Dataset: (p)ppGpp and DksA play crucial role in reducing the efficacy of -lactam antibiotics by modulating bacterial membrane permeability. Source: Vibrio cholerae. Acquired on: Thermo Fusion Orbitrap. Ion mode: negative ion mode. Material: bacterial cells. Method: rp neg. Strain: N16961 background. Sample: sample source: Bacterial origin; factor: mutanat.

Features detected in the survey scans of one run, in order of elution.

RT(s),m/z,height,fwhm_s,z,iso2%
702,815.5067,1.6e4,20,-,-
702,321.2203,1.4e4,7,-,-
702,337.0294,1.3e4,92,-,-
702,730.5397,1.3e4,48,-,-
702,118.9267,1.3e4,62,-,-
702,190.9937,1.1e4,55,-,-
702,750.5272,1.0e4,50,-,-
702,253.1447,9.9e3,60,-,-
702,500.9991,8.7e3,46,-,-
702,383.0149,8.2e3,91,-,-
702,743.4876,7.9e3,21,-,-
702,731.4872,7.1e3,11,-,-
702,449.0057,6.4e3,30,-,-
702,202.9937,6.3e3,90,-,-
702,236.9957,6.2e3,68,-,-
703,577.2762,3.7e4,11,-,-
703,784.5126,3.4e4,21,-,-
703,323.0138,2.8e4,73,-,-
703,440.9979,1.6e4,94,-,-
703,886.4384,1.6e4,18,-,-
703,759.5183,1.3e4,36,1,-
703,162.9987,1.3e4,96,-,-
703,319.0027,1.2e4,48,-,-
703,385.0104,1.1e4,53,-,-
703,331.0024,7.8e3,52,-,-
703,397.0107,7.8e3,34,-,-
703,388.9856,7.0e3,36,-,-
703,265.0107,6.0e3,13,-,-
705,130.9835,2.8e4,75,-,-
705,358.9948,2.7e4,69,-,-
705,368.9996,1.5e4,75,-,-
705,191.0137,1.4e4,50,-,-
705,336.9935,1.2e4,53,-,-
705,127.0011,1.1e4,80,-,-
705,222.9836,1.1e4,60,-,-
705,139.0763,1.0e4,122,-,-
705,735.4822,1.0e4,23,-,-
705,272.9806,1.0e4,76,-,-
705,387.1147,9.9e3,50,-,-
705,700.4926,9.8e3,30,-,-
705,236.9993,9.7e3,103,-,-
705,382.9949,9.0e3,32,-,-
705,451.0021,8.9e3,68,-,-
705,269.0057,8.8e3,69,-,-
705,188.9980,8.6e3,62,-,-
705,502.9950,7.0e3,29,-,-
707,192.9894,1.7e4,76,-,-
707,619.4349,1.4e4,25,-,-
707,200.9981,1.3e4,62,-,-
707,673.4821,1.1e4,50,-,-
707,224.9957,9.9e3,55,-,-
707,212.9792,9.6e3,55,-,-
707,354.9835,9.2e3,46,-,-
707,146.9874,9.0e3,37,-,-
707,230.9862,7.9e3,69,-,-
707,221.0043,6.5e3,41,-,-
709,818.4509,3.7e4,20,1,-
709,813.4904,3.2e4,25,1,-
709,761.4591,2.5e4,21,1,-
709,168.9893,2.2e4,59,-,-
709,850.4835,2.1e4,20,1,-
709,785.5156,1.5e4,21,-,-
709,875.4612,1.4e4,14,-,-
709,772.4684,1.3e4,18,-,-
709,773.4712,1.2e4,30,-,-
709,118.9924,9.8e3,107,-,-
709,855.4624,9.7e3,18,-,-
709,828.4884,7.6e3,18,-,-
709,210.9999,7.4e3,48,-,-
709,117.9248,6.6e3,25,-,-
711,160.9762,3.2e4,46,-,-
711,912.4538,2.4e4,14,1,-
711,129.9362,2.0e4,23,-,-
711,849.4452,1.5e4,16,-,-
711,254.9899,1.4e4,75,-,-
711,365.1406,1.3e4,21,-,-
711,262.9924,1.2e4,55,-,-
711,823.4291,1.2e4,13,-,-
711,304.9868,9.8e3,59,-,-
711,274.9962,8.3e3,64,-,-
711,136.9322,7.0e3,30,-,-
711,980.4416,6.4e3,13,-,-
711,224.9992,5.9e3,66,-,-
712,178.9489,3.5e4,37,-,-
712,294.8854,2.6e4,18,-,-
712,114.9339,1.9e4,61,-,-
712,173.9262,1.8e4,20,-,-
712,218.9824,1.6e4,25,-,-
712,172.8679,1.0e4,18,-,-
712,145.9234,9.6e3,21,-,-
712,308.9072,9.5e3,25,-,-
712,441.1267,9.2e3,14,-,-
712,150.9986,9.1e3,91,-,-
712,455.1424,7.8e3,9,-,-
712,260.9023,7.4e3,23,-,-
712,84.9510,7.3e3,34,-,-
712,373.9052,7.2e3,23,-,-
712,814.4358,5.8e3,18,-,-
714,799.4542,2.7e4,23,1,-
714,777.5040,2.2e4,16,1,-
